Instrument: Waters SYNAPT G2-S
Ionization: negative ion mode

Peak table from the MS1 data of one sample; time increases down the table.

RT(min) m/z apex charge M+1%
9.17 464.9764 4.3e4 - -
9.17 349.0969 4.2e4 - -
9.17 446.9655 3.7e4 - -
9.17 548.9764 3.6e4 - -
9.17 748.5431 3.5e4 - -
9.17 480.9738 3.1e4 - -
9.17 300.9839 2.9e4 - -
9.17 474.9728 2.9e4 - -
9.17 570.9826 2.8e4 - -
9.17 662.0214 2.8e4 - -
9.17 568.9714 2.7e4 - -
9.20 553.2754 9.6e4 - -
9.20 475.1090 5.6e4 - -
9.20 676.9975 4.7e4 - -
9.20 641.0372 4.5e4 - -
9.20 394.0384 4.4e4 - -
9.20 513.0744 3.9e4 - -
9.20 220.1036 3.8e4 - -
9.20 395.1661 3.2e4 - -
9.20 244.1001 2.4e4 - -
9.20 254.9831 2.4e4 - -
9.20 305.0476 2.2e4 - -
9.24 309.1554 3.2e5 1 19
9.24 269.2100 6.8e4 - -
9.24 747.5515 5.4e4 - -
9.24 347.1313 4.5e4 - -
9.24 530.3061 4.1e4 - -
9.24 629.0838 3.7e4 - -
9.24 451.0379 3.3e4 - -
9.24 480.0792 3.1e4 - -
9.24 197.0624 3.0e4 - -
9.24 171.9457 2.6e4 - -
9.24 461.0966 2.6e4 - -
9.24 585.2888 2.5e4 - -
9.24 464.0999 2.4e4 - -
9.24 331.0927 2.3e4 - -
9.24 182.0397 2.0e4 - -
9.27 221.1535 3.8e5 - -
9.27 776.5317 1.6e5 1 49
9.27 687.5388 5.1e4 1 44
9.27 325.1260 3.2e4 - -
9.27 573.3226 3.1e4 - -
9.27 383.1269 2.9e4 - -
9.27 529.0642 2.8e4 - -
9.27 290.0738 2.0e4 - -
9.30 297.1995 1.5e5 - -
9.30 425.2544 1.4e5 1 25
9.30 425.1064 9.9e4 - -
9.30 508.3353 8.2e4 - -
9.30 412.1400 7.2e4 - -
9.30 134.8937 6.2e4 - -
9.30 444.0762 5.8e4 - -
9.30 443.0798 5.1e4 - -
9.30 508.9865 5.1e4 - -
9.30 481.0706 4.6e4 1 47
9.30 446.0789 4.5e4 - -
9.30 411.1430 4.4e4 - -
9.30 448.0712 3.6e4 - -
9.30 645.3187 3.4e4 - -
9.30 382.1232 3.4e4 - -
9.30 136.8911 2.6e4 - -
9.30 802.5624 2.2e4 - -
9.30 221.0874 2.2e4 - -
9.34 183.0110 2.8e5 1 12
9.34 323.1746 9.2e4 - -
9.34 465.0965 8.0e4 - -
9.34 291.1578 5.3e4 - -
9.34 417.1018 5.2e4 - -
9.34 513.0681 4.8e4 - -
9.34 427.1074 4.5e4 - -
9.34 340.1177 3.2e4 - -
9.34 574.9714 1.9e4 - -
9.37 338.1419 1.5e5 - -
9.37 447.0702 4.2e4 - -
9.37 339.1357 2.6e4 - -
9.40 255.2308 7.0e4 - -
9.40 557.3023 4.6e4 - -
9.40 340.1228 4.5e4 - -
9.40 391.2478 3.7e4 - -
9.40 484.0715 3.0e4 - -
9.40 335.2232 2.9e4 - -
9.40 714.9808 2.2e4 - -
9.40 617.2859 1.8e4 - -
9.44 365.1382 2.2e5 1 26
9.44 397.0758 1.0e5 1 39
9.44 466.0969 3.0e4 - -
9.44 508.0388 2.2e4 - -
9.44 502.9680 2.0e4 - -
9.48 321.2083 1.7e5 1 19
9.48 351.2170 1.5e5 1 20
9.48 836.5710 1.3e5 1 56
9.48 445.0843 8.1e4 - -
9.48 437.0669 6.6e4 1 40
9.48 381.1117 5.2e4 - -
9.48 643.0365 3.5e4 - -
9.48 880.5925 2.2e4 - -
9.48 678.0041 2.1e4 - -
9.48 701.0045 2.1e4 - -
9.48 475.0254 1.9e4 - -
9.52 478.2930 2.5e5 - -
